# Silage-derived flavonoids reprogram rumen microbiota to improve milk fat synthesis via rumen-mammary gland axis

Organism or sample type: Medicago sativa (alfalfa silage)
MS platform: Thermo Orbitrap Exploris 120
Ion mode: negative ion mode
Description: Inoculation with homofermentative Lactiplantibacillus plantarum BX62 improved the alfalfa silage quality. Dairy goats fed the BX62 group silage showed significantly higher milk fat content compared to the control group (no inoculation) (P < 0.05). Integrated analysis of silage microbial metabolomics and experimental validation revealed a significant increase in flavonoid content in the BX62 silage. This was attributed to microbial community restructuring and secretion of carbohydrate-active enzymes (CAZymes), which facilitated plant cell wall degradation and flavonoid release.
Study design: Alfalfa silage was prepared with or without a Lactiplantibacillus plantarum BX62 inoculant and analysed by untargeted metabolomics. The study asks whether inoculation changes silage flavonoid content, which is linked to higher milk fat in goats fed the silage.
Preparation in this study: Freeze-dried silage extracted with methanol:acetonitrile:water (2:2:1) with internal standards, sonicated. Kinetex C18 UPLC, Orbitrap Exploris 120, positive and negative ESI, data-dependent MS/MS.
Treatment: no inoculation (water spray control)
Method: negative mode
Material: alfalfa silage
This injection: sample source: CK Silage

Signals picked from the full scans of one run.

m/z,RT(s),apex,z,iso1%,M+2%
304.0877,23,9.5e5,-,-,-
239.0761,24,8.0e6,1,10,-
202.1075,24,6.6e6,-,-,-
303.0707,24,6.0e6,-,-,-
282.1544,24,5.4e6,1,12,-
261.0454,24,5.2e6,1,18,14
154.0614,24,5.2e6,-,-,-
157.0359,24,4.2e6,-,-,-
271.1022,24,3.6e6,-,-,-
244.0580,24,3.2e6,-,-,-
119.0344,24,2.9e6,-,-,-
149.0510,24,2.7e6,-,-,-
257.1495,24,1.9e6,-,-,-
135.0656,24,1.6e6,-,-,-
301.1127,24,1.5e6,-,-,-
320.0823,24,1.5e6,-,-,-
444.0746,24,1.5e6,-,-,-
280.1389,24,1.5e6,-,-,-
446.0900,24,1.4e6,-,-,-
264.1076,24,1.2e6,-,-,-
287.0791,24,1.1e6,-,-,-
189.0871,24,1.1e6,-,-,-
85.0291,24,1.1e6,-,-,-
195.0864,24,1.0e6,-,-,-
318.1030,24,5.8e6,-,-,-
299.0970,24,5.7e6,-,-,-
316.0873,24,5.4e6,1,23,-
129.0187,24,4.8e6,-,-,-
277.0229,24,4.3e6,-,-,-
322.1128,24,3.4e6,-,-,-
200.0666,24,3.1e6,-,-,-
203.1027,24,2.9e6,-,-,-
178.0632,24,2.5e6,-,-,-
332.0648,24,2.4e6,-,-,-
256.0216,24,2.4e6,-,-,-
225.0969,24,2.2e6,-,-,-
292.1024,24,2.2e6,-,-,-
415.1436,24,2.1e6,-,-,-
329.1076,24,1.9e6,-,-,-
244.0302,24,1.3e6,-,-,-
